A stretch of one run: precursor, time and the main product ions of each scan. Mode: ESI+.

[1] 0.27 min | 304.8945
peaks = {112.1108: 5, 122.0828: 11, 122.9251: 5, 123.0917: 33, 135.0920: 5, 140.0704: 5, 142.0337: 5, 184.0453: 5, 195.1143: 7, 213.1237: 100, 214.1238: 14, 215.1311: 6, 216.1223: 5, 243.1721: 11, 245.0619: 4, 245.9555: 5, 285.1424: 6, 303.1571: 43}

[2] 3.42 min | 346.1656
peaks = {84.0804: 4, 86.0977: 5, 102.0537: 4, 110.0671: 5, 116.0682: 6, 129.1021: 5, 136.0750: 5, 168.0784: 8, 175.1188: 5, 185.0816: 13, 186.0911: 17, 246.1118: 15, 247.1169: 4, 256.1344: 5, 284.1281: 21, 285.1365: 89, 286.1399: 20, 346.1659: 100}

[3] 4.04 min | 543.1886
peaks = {86.0961: 4, 129.1031: 5, 143.1178: 2, 171.1139: 2, 226.0286: 3, 265.1051: 27, 266.1071: 2, 267.1211: 6, 301.0744: 100, 302.0764: 12, 303.0703: 5}

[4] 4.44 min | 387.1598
peaks = {83.0868: 2, 126.0891: 2, 138.0907: 2, 180.1020: 100, 181.1069: 11, 371.2178: 7, 385.2210: 2}

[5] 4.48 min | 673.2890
peaks = {86.0953: 6, 129.1057: 3, 289.1472: 4, 306.1761: 4, 307.1150: 6, 309.1324: 4, 343.1659: 30, 344.1736: 70, 345.1740: 16, 353.0993: 4, 387.0777: 4, 389.2329: 16, 468.2472: 5, 469.2580: 21, 470.2633: 7, 548.2036: 20, 549.2079: 4, 673.2908: 100}

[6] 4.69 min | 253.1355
peaks = {137.0226: 100, 145.0307: 56, 153.0721: 64, 156.0608: 84, 157.1052: 60, 165.0673: 94, 185.0913: 48, 194.0994: 52, 199.0798: 97, 227.0703: 74, 237.0544: 58}

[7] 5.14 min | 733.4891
peaks = {180.1025: 11, 267.2123: 9, 269.1879: 12, 271.2073: 25, 273.2238: 13, 285.1862: 9, 287.2024: 14, 289.2166: 59, 290.2242: 11, 295.2049: 22, 305.2066: 8, 313.2170: 100, 314.2208: 18, 329.1834: 8, 331.2281: 99, 332.2304: 27, 333.2389: 9, 349.2406: 51}

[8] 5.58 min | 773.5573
peaks = {161.1329: 9, 193.1219: 8, 247.1705: 6, 255.2124: 16, 273.2206: 3, 311.2405: 8, 329.2482: 100, 330.2499: 23, 331.2577: 5, 335.2383: 4, 337.2440: 3, 347.2595: 14, 353.2491: 12, 354.2491: 4, 355.2646: 24, 356.2655: 4, 371.2589: 4, 373.2755: 11}

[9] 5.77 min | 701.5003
peaks = {129.1019: 7, 161.1340: 8, 165.1262: 8, 190.9552: 8, 213.9719: 9, 255.2123: 15, 273.2203: 19, 274.2252: 7, 287.2379: 15, 288.2398: 8, 297.2219: 30, 298.2213: 7, 315.2322: 86, 316.2383: 20, 317.2435: 9, 333.2443: 100, 334.2445: 19, 351.2538: 12}

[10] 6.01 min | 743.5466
peaks = {147.1180: 4, 149.1318: 4, 161.1332: 7, 221.1542: 5, 273.2219: 5, 275.2020: 4, 297.2227: 13, 315.2325: 62, 316.2357: 14, 317.2450: 6, 333.2430: 73, 334.2466: 16, 335.2569: 6, 339.2680: 4, 351.2543: 13, 352.2570: 4, 357.2798: 100, 358.2834: 29}

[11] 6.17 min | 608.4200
peaks = {135.1165: 15, 161.1340: 16, 175.1448: 11, 221.1589: 8, 249.1853: 7, 275.2071: 8, 355.2651: 13, 357.2787: 100, 358.2820: 30, 413.2377: 10, 415.2789: 8, 431.2473: 17, 447.2429: 52, 448.2429: 18, 449.2546: 69, 450.2609: 24, 465.2554: 16, 467.2694: 10}

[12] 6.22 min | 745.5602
peaks = {149.1326: 13, 161.1315: 7, 261.1847: 5, 275.2354: 5, 299.2362: 5, 315.2336: 17, 316.2347: 5, 317.2477: 49, 318.2512: 12, 333.2447: 18, 334.2472: 6, 335.2591: 37, 336.2604: 7, 339.2695: 5, 351.2555: 4, 353.2685: 4, 357.2798: 100, 358.2823: 17}

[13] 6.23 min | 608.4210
peaks = {135.1177: 7, 149.1330: 11, 161.1336: 12, 175.1500: 6, 193.1297: 7, 195.1413: 8, 215.1820: 6, 261.1866: 8, 357.2787: 100, 358.2823: 29, 413.2366: 16, 431.2489: 32, 432.2534: 13, 447.2380: 23, 448.2471: 9, 449.2571: 31, 450.2631: 9, 467.2744: 8}

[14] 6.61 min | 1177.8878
peaks = {339.2692: 5, 357.2798: 100, 358.2831: 25, 359.2861: 3, 375.2903: 19, 376.2937: 5, 393.3010: 2, 767.5834: 3, 785.5941: 14, 786.5975: 8, 787.6017: 2}

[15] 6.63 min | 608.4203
peaks = {135.1151: 3, 247.1692: 3, 275.2025: 6, 339.2672: 5, 357.2795: 100, 358.2836: 30, 359.2862: 4, 403.2724: 3, 413.2430: 4, 431.2486: 17, 432.2493: 5, 447.2430: 13, 448.2479: 3, 449.2582: 48, 450.2620: 14, 465.2520: 4, 467.2678: 20, 468.2715: 8}

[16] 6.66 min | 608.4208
peaks = {161.1309: 3, 215.1810: 4, 221.1532: 3, 247.1712: 4, 261.1852: 4, 275.2025: 4, 339.2664: 5, 357.2797: 100, 358.2834: 29, 359.2858: 3, 413.2349: 4, 431.2481: 12, 432.2492: 4, 447.2422: 10, 449.2576: 43, 450.2613: 15, 467.2683: 26, 468.2735: 6}

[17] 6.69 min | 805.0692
peaks = {357.2798: 21, 358.2828: 5, 413.2666: 14, 414.2708: 4, 415.2825: 100, 416.2864: 21, 417.2888: 3, 433.2930: 18, 434.2962: 4, 608.4207: 5, 608.9254: 3}

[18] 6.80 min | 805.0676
peaks = {357.2791: 19, 358.2820: 5, 413.2663: 6, 415.2825: 100, 416.2862: 19, 417.2885: 3, 433.2924: 17, 434.2959: 4, 608.4225: 4, 608.9219: 4}

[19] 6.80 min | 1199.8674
peaks = {413.2666: 2, 415.2820: 100, 416.2858: 25, 417.2885: 4, 433.2926: 17, 434.2979: 4, 807.5751: 19, 808.5769: 10, 809.5825: 2}

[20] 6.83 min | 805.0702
peaks = {357.2789: 15, 358.2835: 4, 413.2663: 12, 414.2716: 4, 415.2820: 100, 416.2846: 20, 433.2928: 18, 434.2948: 4, 608.4219: 3, 608.9202: 3}

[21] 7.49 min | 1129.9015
peaks = {149.1323: 3, 163.1482: 2, 169.1228: 2, 177.1641: 2, 195.1387: 3, 209.1538: 2, 223.1703: 3, 245.2275: 3, 249.1859: 3, 263.2012: 3, 323.2749: 4, 341.2843: 12, 342.2878: 3, 359.2951: 100, 360.2983: 25, 361.3015: 3}

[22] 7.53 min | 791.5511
peaks = {415.2505: 11, 433.2626: 27, 434.2666: 11, 451.2756: 100, 452.2774: 21, 453.2818: 4, 791.5513: 34}

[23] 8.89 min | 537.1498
peaks = {223.0652: 12, 281.2913: 5, 282.2780: 12, 285.0095: 9, 299.0570: 11, 299.3020: 7, 355.0718: 29, 356.0738: 7, 371.1014: 7, 437.2706: 6, 497.2779: 15, 498.2865: 6, 507.2816: 13, 509.2912: 10, 535.2724: 100}

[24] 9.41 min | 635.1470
peaks = {223.0644: 9, 224.0664: 5, 225.0632: 9, 226.0507: 5, 227.0439: 6, 287.0050: 10, 300.0633: 6, 301.0615: 7, 303.0573: 6, 357.0742: 15, 358.0675: 13, 359.0657: 10, 361.0330: 4, 362.0247: 6, 374.0914: 4, 375.1031: 4, 633.1523: 100, 635.1502: 38}

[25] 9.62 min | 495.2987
peaks = {184.8881: 3, 495.3014: 100}

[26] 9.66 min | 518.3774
peaks = {190.9013: 6, 249.0617: 7, 305.1277: 22, 361.1921: 100, 362.1972: 33, 417.2542: 50, 418.2563: 19, 473.3157: 25, 474.3163: 11, 515.3403: 5, 516.3625: 5}

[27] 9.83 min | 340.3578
peaks = {88.0751: 13, 340.3583: 100}

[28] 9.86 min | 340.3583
peaks = {88.0744: 17, 340.3581: 100}

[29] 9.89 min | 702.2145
peaks = {149.0434: 10, 167.0566: 12, 223.0641: 55, 224.0673: 16, 225.0447: 28, 281.0512: 13, 285.0099: 40, 297.0827: 12, 299.0623: 64, 300.0617: 19, 355.0698: 100, 356.0712: 38, 357.0671: 21, 359.0294: 56, 360.0273: 12, 361.0278: 17, 371.1036: 32, 429.0904: 25}

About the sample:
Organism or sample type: Rattus norvegicus
Mass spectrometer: impact
Sample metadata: method: C18 reversed-phase UHPLC, positive mode, Bruker maXis Impact; material: cecal content
